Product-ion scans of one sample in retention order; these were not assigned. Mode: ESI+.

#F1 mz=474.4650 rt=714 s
	113.0693  49
	124.0915  55
	149.0237  48
	172.1192  52
	173.0723  35
	205.1601  38
	238.2599  26
	259.1326  25
	261.1396  30
	265.1670  28
	289.1805  54
	303.1503  35
	349.2656  22
	363.3239  26
	372.3514  25
	373.1919  38
	376.2278  38
	385.7996  38
	413.2946  37
	417.3333  44
	427.3045  40
	429.3326  40
	429.3700  25
	431.2164  27
	431.3207  25
	438.2502  21
	458.3327  38
	458.3880  25
	460.4288  42
	461.4317  33
	471.3695  36
	471.5637  29
	472.4951  100
	474.4692  50

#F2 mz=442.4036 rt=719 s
	118.0886  15
	121.0621  11
	121.0993  5
	124.0858  16
	136.0038  15
	145.0273  6
	157.1262  12
	175.1440  11
	189.1725  8
	195.7770  10
	197.1087  8
	212.0902  9
	243.1720  8
	251.1689  17
	258.0611  11
	258.2975  9
	261.8332  12
	265.1113  9
	269.2996  14
	282.3152  10
	284.1417  8
	301.2110  16
	310.9761  10
	313.1356  7
	317.2433  8
	325.2666  9
	327.2161  10
	397.3073  10
	407.4468  9
	409.0091  7
	413.2895  6
	414.2437  9
	440.3864  10
	440.4906  11
	442.4045  100

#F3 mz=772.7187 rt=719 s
	117.1035  10
	123.0826  12
	164.0097  9
	182.0236  11
	184.0737  29
	216.9639  9
	261.1774  9
	261.2353  9
	264.2608  12
	265.2731  11
	266.0831  11
	271.2014  9
	302.8000  9
	305.0178  9
	319.2184  10
	321.2339  10
	329.3230  9
	339.2993  9
	359.1747  9
	455.3490  12
	486.3923  10
	494.5665  100
	494.9961  14
	495.5711  24
	495.6642  13
	523.3680  9
	603.4952  16
	627.5426  11
	641.5150  10
	642.5223  11
	690.6220  9
	701.6987  13
	769.4997  10
	769.5937  11
	770.6088  13
	770.6824  10

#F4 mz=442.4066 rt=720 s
	109.1013  16
	148.9824  16
	158.9832  17
	161.1386  17
	167.1098  10
	168.1058  11
	192.1040  16
	193.0170  14
	194.0041  10
	198.2241  14
	206.8919  11
	213.1660  22
	215.2140  15
	219.1599  22
	221.1832  11
	235.1251  14
	236.2206  25
	241.1063  11
	254.2776  26
	257.1109  15
	268.2996  20
	301.2530  14
	304.2066  11
	309.1356  17
	315.1973  16
	327.2311  17
	331.1550  13
	333.2781  12
	339.1901  17
	367.2024  13
	377.1611  13
	377.2769  10
	408.4713  13
	439.5075  17
	440.4685  15
	442.4026  100

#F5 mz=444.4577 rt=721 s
	132.0989  5
	137.1054  7
	148.0840  8
	158.1551  7
	171.0337  5
	185.0080  4
	191.1606  7
	204.1822  8
	275.0560  6
	286.3150  4
	326.0500  9
	343.2299  8
	343.2777  5
	351.1783  4
	365.1113  8
	374.9187  7
	375.2882  6
	377.2354  7
	384.1349  4
	397.2970  6
	399.3242  4
	400.2901  6
	401.4164  7
	423.9507  6
	427.3381  4
	442.4098  41
	442.4621  8
	444.4576  100

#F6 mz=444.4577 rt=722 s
	124.0839  5
	150.9909  4
	176.0611  5
	187.1144  5
	199.2022  4
	202.1815  5
	209.1885  5
	229.2554  7
	237.1535  5
	249.1417  4
	258.2981  4
	262.2103  4
	270.9439  4
	308.1894  5
	315.1870  5
	333.2747  4
	363.3580  5
	379.2876  4
	385.2220  4
	399.2402  4
	401.1608  4
	401.3360  5
	407.3475  4
	424.4372  3
	425.3960  4
	425.6953  5
	428.4352  4
	429.1721  4
	433.0144  4
	441.3475  5
	442.3219  7
	442.4069  30
	444.4565  100

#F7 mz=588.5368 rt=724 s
	100.0798  14
	125.1317  13
	131.0753  10
	135.0997  14
	153.0944  16
	153.1313  10
	158.9663  12
	166.0996  19
	220.9979  10
	304.1801  10
	304.2633  12
	308.2994  36
	309.3047  10
	310.3123  10
	320.3116  13
	321.2978  10
	325.1574  15
	325.3147  11
	331.1817  12
	347.3118  11
	375.1926  12
	395.3428  10
	449.2642  10
	494.5613  11
	496.4109  10
	496.5659  14
	515.5425  11
	525.5835  10
	541.4276  15
	584.3403  11
	585.5376  16
	586.5344  11
	586.5938  16
	586.6234  21
	586.8079  19
	588.5380  100

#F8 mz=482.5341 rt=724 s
	111.1146  12
	123.1252  15
	124.0894  19
	144.1485  13
	167.1208  15
	182.9619  13
	195.1279  12
	199.0346  16
	205.1494  12
	205.1893  14
	214.2478  11
	221.0245  13
	226.2569  12
	227.2620  15
	237.1115  11
	240.2654  11
	251.0570  11
	254.2889  11
	256.2839  11
	259.2775  12
	267.1851  13
	268.2942  13
	270.2774  15
	271.1539  11
	282.3250  11
	324.3550  12
	338.1453  14
	357.1529  13
	357.2055  12
	405.7257  11
	421.2504  12
	464.5191  12
	465.5226  25
	467.9894  11
	480.5522  100
	482.5308  85

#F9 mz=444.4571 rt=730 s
	109.0766  5
	132.1033  5
	142.1575  4
	149.1379  5
	154.0645  3
	158.1474  3
	165.1092  3
	172.1349  3
	175.0340  3
	177.0093  3
	185.0997  4
	213.1082  5
	249.1387  5
	254.2868  4
	273.1436  4
	302.2824  4
	307.3004  2
	313.0839  5
	324.9630  4
	330.9240  5
	339.1393  4
	355.0963  2
	361.1941  3
	361.3037  3
	366.3349  3
	370.2450  5
	386.9369  4
	413.1009  3
	430.9861  3
	438.3212  3
	442.3547  4
	442.4802  3
	442.5345  3
	444.4594  100

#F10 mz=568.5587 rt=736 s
	117.0647  8
	160.1832  7
	208.8891  6
	224.2411  9
	236.2382  7
	237.2316  6
	243.2557  6
	251.7488  7
	252.2675  20
	254.2864  18
	260.1664  6
	264.2677  100
	264.3286  7
	265.2688  30
	278.2949  6
	282.2786  12
	282.3156  29
	283.2799  20
	283.3205  19
	293.3149  8
	296.3296  6
	307.2575  9
	310.3103  6
	311.2948  16
	313.1829  6
	317.1972  6
	328.3280  7
	330.3120  6
	496.5450  8
	510.5455  9
	519.5292  6
	520.5755  6
	552.5443  7
	565.6116  6
	566.5577  11
	566.6234  20

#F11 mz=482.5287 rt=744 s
	58.9432  11
	108.8956  13
	123.0384  12
	125.1264  9
	134.0197  9
	146.1016  11
	163.0005  11
	199.0894  11
	210.2213  11
	211.1214  10
	212.2291  10
	230.2489  10
	231.2453  14
	240.1098  15
	240.2638  10
	254.2798  45
	256.2806  18
	258.1695  9
	258.2777  28
	268.3022  10
	270.1025  11
	284.2990  9
	286.3027  29
	304.3029  9
	324.3580  11
	337.2335  12
	392.1296  9
	422.4847  10
	439.2772  12
	444.2489  10
	450.4923  9
	464.5191  17
	465.5642  9
	480.5512  23
	480.8535  10
	482.5250  100

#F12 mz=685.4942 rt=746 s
	94.0633  16
	97.0616  12
	119.0797  11
	135.0062  13
	137.0577  15
	251.1115  12
	264.2601  13
	297.2506  10
	301.2169  12
	311.2698  10
	328.2697  12
	387.9206  10
	388.0146  12
	395.1656  10
	403.3594  14
	405.2979  11
	419.2786  13
	428.3919  13
	438.2313  12
	457.2373  11
	483.5151  10
	489.9617  12
	490.4106  13
	494.5659  11
	496.5262  11
	508.5344  11
	511.5488  10
	548.6018  11
	617.5099  100
	618.5189  49
	619.5229  22
	621.5875  13
	639.5916  11
	682.6666  11
	683.6558  13
	683.7161  14

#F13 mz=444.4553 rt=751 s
	107.0863  12
	124.0848  18
	125.0888  8
	134.9974  10
	137.1295  16
	158.1520  10
	165.0577  17
	165.1599  11
	177.1253  12
	181.1559  13
	210.0573  15
	233.2298  14
	237.1072  8
	255.1033  8
	255.1446  13
	269.1400  10
	273.2777  13
	286.1693  18
	311.1726  8
	317.1333  10
	327.1840  12
	356.2088  16
	369.1853  10
	369.2235  10
	401.3512  10
	424.4405  10
	427.2544  9
	442.2951  11
	442.4026  15
	442.4984  19
	444.4541  100

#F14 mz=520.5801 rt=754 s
	109.1011  10
	111.1138  7
	121.1035  9
	122.1009  11
	132.0959  7
	137.0070  7
	139.0715  8
	149.0281  7
	166.0985  11
	194.1836  12
	206.1286  8
	214.0515  8
	218.8181  9
	219.2034  8
	252.2813  9
	254.2893  7
	264.2706  22
	268.1165  9
	270.2854  8
	277.2262  10
	282.2771  8
	282.3167  7
	286.3101  9
	297.3045  9
	301.1418  9
	317.0484  9
	348.1694  7
	350.3388  7
	464.5126  12
	477.3206  7
	489.8701  8
	495.8452  8
	503.5161  8
	517.5358  9
	518.5084  9
	520.5814  100

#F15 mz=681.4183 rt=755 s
	109.0990  5
	119.0842  6
	133.0950  5
	135.1057  6
	142.1261  5
	147.1163  4
	149.0378  4
	174.1010  4
	195.1154  4
	195.2015  4
	269.0083  5
	288.0516  4
	293.3181  4
	301.2901  4
	317.2749  4
	325.0769  12
	369.2917  5
	381.1361  28
	382.1369  16
	383.1306  7
	384.1406  6
	421.1495  6
	437.1968  11
	438.1930  4
	457.1604  5
	469.9060  5
	495.2301  5
	495.5546  7
	510.5747  4
	511.5823  4
	535.5381  4
	550.3967  5
	608.3951  5
	617.4971  4
	663.2999  5
	681.4152  100

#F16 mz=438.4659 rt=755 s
	97.1009  9
	111.1169  9
	124.0880  11
	125.1108  8
	125.1441  9
	127.0840  8
	185.2207  10
	186.7930  11
	198.2152  8
	199.1033  9
	203.0636  9
	213.1363  8
	214.2134  14
	226.2457  11
	227.1855  8
	230.2458  7
	240.2668  9
	241.2754  11
	244.2580  8
	249.8599  7
	284.2919  16
	286.2993  8
	308.3349  8
	311.1476  11
	321.1744  8
	326.3426  7
	329.2289  11
	351.2360  8
	361.3097  9
	387.4242  12
	420.4467  7
	421.4474  8
	422.4873  13
	424.1982  8
	436.2494  7
	438.4666  100

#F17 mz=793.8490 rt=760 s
	97.1031  10
	133.0874  8
	157.0841  9
	166.0939  9
	177.1123  8
	184.0761  9
	186.1259  10
	196.8636  8
	219.1246  9
	247.2001  9
	264.2710  9
	284.2998  9
	286.1933  9
	286.3009  10
	287.1963  8
	288.1997  13
	289.2244  8
	371.0827  8
	442.1411  8
	492.5590  7
	507.7531  9
	508.5463  100
	509.0395  7
	509.4701  8
	509.5497  26
	509.6105  15
	510.5540  14
	512.5577  17
	530.5214  9
	709.3816  42
	709.5079  8
	710.3898  37
	711.3798  20
	712.3903  14
	750.3962  8
	793.8502  11

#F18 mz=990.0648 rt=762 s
	120.9897  2
	132.1003  6
	135.0086  2
	183.9917  3
	298.2578  3
	341.1099  3
	351.2991  2
	372.2348  3
	390.9453  3
	412.8606  3
	447.2912  3
	478.5152  2
	479.4881  3
	480.0731  2
	480.5040  12
	480.5510  3
	481.5107  2
	481.7906  4
	482.4597  4
	482.5278  100
	483.5332  37
	484.5402  9
	488.2433  2
	488.4849  3
	494.5267  2
	494.5664  2
	495.5689  4
	505.2863  2
	508.5394  5
	509.5470  3
	511.5638  2
	511.6016  2
	850.6733  3
	851.6893  4
	854.7046  3
	855.7405  4

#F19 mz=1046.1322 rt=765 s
	125.0780  5
	144.1100  5
	190.0929  7
	216.9240  6
	239.1354  7
	274.9240  6
	279.0161  7
	380.9894  6
	385.1600  8
	390.0754  6
	424.8678  5
	425.4170  7
	440.5215  8
	453.2366  5
	476.4068  7
	478.8439  5
	508.5067  6
	508.5515  12
	511.5746  5
	517.8232  7
	520.5226  5
	532.7750  6
	533.3441  6
	534.5430  5
	535.6511  5
	535.6925  5
	536.5719  21
	537.5820  15
	538.5926  100
	538.6773  12
	539.5948  48
	540.5018  6
	540.5985  24
	551.1270  6
	837.3316  12
	907.7653  6

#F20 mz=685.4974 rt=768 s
	132.0982  16
	175.1039  12
	175.1223  11
	176.0653  17
	176.1204  14
	178.1020  12
	179.0930  13
	180.1022  16
	181.0856  11
	181.1214  11
	298.3020  10
	311.2977  10
	313.2648  10
	314.3423  15
	319.0150  11
	323.2754  14
	340.2949  12
	380.8083  12
	482.5144  11
	508.5520  10
	509.5750  12
	510.5527  11
	512.5453  16
	616.5375  13
	617.5054  100
	617.6078  14
	618.5176  43
	619.4529  13
	619.5157  24
	620.5418  11
	637.5970  12
	682.4221  10
	682.6183  12
	683.4818  11
	683.6273  10
	683.7313  10

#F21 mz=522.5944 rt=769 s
	63.0962  22
	97.1009  13
	124.0834  15
	150.1025  16
	175.0727  13
	182.1870  14
	198.2151  12
	211.1964  15
	226.2487  13
	240.2680  23
	241.2630  16
	254.2860  82
	255.2165  16
	255.2901  21
	264.2671  20
	268.2980  26
	270.3181  45
	282.2747  28
	282.3138  29
	283.3164  24
	296.3267  16
	299.2990  13
	328.7348  14
	339.3831  17
	407.2456  15
	443.3943  12
	464.5200  33
	465.5341  17
	468.1365  14
	475.3247  12
	482.5308  28
	492.5507  13
	507.5248  13
	508.5544  13
	520.5815  82
	522.5919  100

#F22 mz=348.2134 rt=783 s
	105.0697  11
	109.0620  10
	123.0410  7
	124.0330  9
	127.0710  8
	148.0892  11
	149.0942  8
	151.1057  8
	153.1308  8
	165.1296  9
	176.0664  10
	177.0172  7
	177.1256  6
	184.0977  7
	189.1156  7
	203.1267  10
	206.1407  15
	209.2375  6
	210.0664  7
	218.9336  8
	220.9027  13
	230.1394  100
	231.0981  10
	231.1469  9
	232.1417  8
	236.1353  8
	238.1280  6
	248.1415  11
	249.1606  8
	250.0777  9
	251.1602  8
	254.1111  7
	259.1199  8
	291.1547  7
	309.1709  7
	346.2780  7

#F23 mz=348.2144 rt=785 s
	124.0832  8
	146.0682  6
	148.0857  43
	150.0590  6
	165.1115  6
	166.0732  6
	190.0924  7
	201.1058  5
	201.1678  6
	206.1401  11
	207.1259  12
	211.2065  8
	221.1860  6
	223.0969  6
	228.0617  6
	230.1394  100
	231.1396  17
	232.1546  8
	232.7899  6
	246.1073  6
	246.1322  5
	248.1474  7
	255.1352  8
	266.1678  6
	267.1253  7
	269.1238  6
	272.1486  6
	277.1326  6
	291.1508  7
	292.1590  5
	304.1093  8
	304.1474  6
	309.1284  9
	320.2638  5
	321.2891  6
	322.1841  6

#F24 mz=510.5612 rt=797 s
	97.1031  11
	104.1041  12
	136.9351  11
	194.9909  11
	204.0339  12
	209.1969  15
	214.9107  11
	229.0233  15
	240.2796  12
	256.8558  13
	258.2849  25
	278.9357  16
	282.3155  17
	285.0944  17
	300.7803  17
	317.0030  13
	319.3253  11
	328.1052  15
	328.9916  11
	347.6992  15
	350.8494  12
	371.2815  15
	372.9840  11
	373.9136  15
	394.2627  12
	395.4002  18
	413.2496  21
	420.2168  13
	420.8242  12
	427.3203  13
	437.1267  12
	450.8813  15
	508.5219  16
	508.5829  34
	509.0300  11
	510.5586  100

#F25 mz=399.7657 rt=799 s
	67.0648  14
	133.9639  17
	137.1352  20
	151.1396  14
	184.0718  100
	184.1081  14
	185.0707  15
	214.9339  17
	218.1280  17
	255.1551  16
	256.0054  89
	256.1369  21
	260.1197  18
	264.2654  20
	269.9852  25
	272.1353  15
	313.1976  15
	320.1925  17
	321.1964  16
	328.9013  21
	337.2091  28
	358.7644  20
	362.7513  15
	362.8498  15
	362.9066  15
	369.2694  17
	370.2485  54
	370.6841  15
	370.7435  17
	371.2588  15
	379.2481  38
	379.7497  27
	380.9844  16
	381.2017  15
	382.2581  16
	387.2580  20

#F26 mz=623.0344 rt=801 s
	85.9288  30
	121.1038  18
	125.0933  25
	144.0667  20
	184.0704  23
	185.0778  18
	236.9604  21
	244.0908  19
	250.9299  18
	252.8986  22
	264.2676  24
	280.2354  28
	287.9410  22
	311.9483  20
	334.1749  21
	335.0003  22
	341.2909  22
	346.3699  22
	367.8195  22
	375.0177  19
	387.8321  20
	392.3194  32
	410.9174  20
	427.3369  18
	434.0983  22
	445.7300  23
	455.7782  18
	470.3338  23
	477.9921  19
	484.3173  18
	499.3759  27
	526.4565  21
	540.0124  36
	579.0640  22
	580.6384  27
	623.0312  100

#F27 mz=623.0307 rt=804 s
	133.0847  26
	140.1495  19
	166.0934  33
	186.0033  19
	189.0274  19
	223.1054  21
	244.9263  23
	266.9169  22
	288.9768  27
	290.9501  22
	330.9986  28
	331.1252  18
	368.8373  33
	375.9489  27
	378.8335  23
	380.9023  25
	385.2324  21
	393.9507  20
	403.9112  24
	415.9819  22
	424.8699  27
	435.2743  31
	438.8939  19
	449.2274  19
	463.0028  29
	463.7644  19
	465.3282  26
	490.3102  23
	494.0144  21
	512.7356  19
	514.4519  21
	540.0099  100
	570.0054  25
	592.9931  23
	607.7476  22
	623.0359  51

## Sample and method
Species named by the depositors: Pseudomonas aeruginosa group
Mass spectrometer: maXis
Setting: pH 7
Material: sputum culture in artificial CF medium
Health: cystic fibrosis
Data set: WinCF pH Experiments
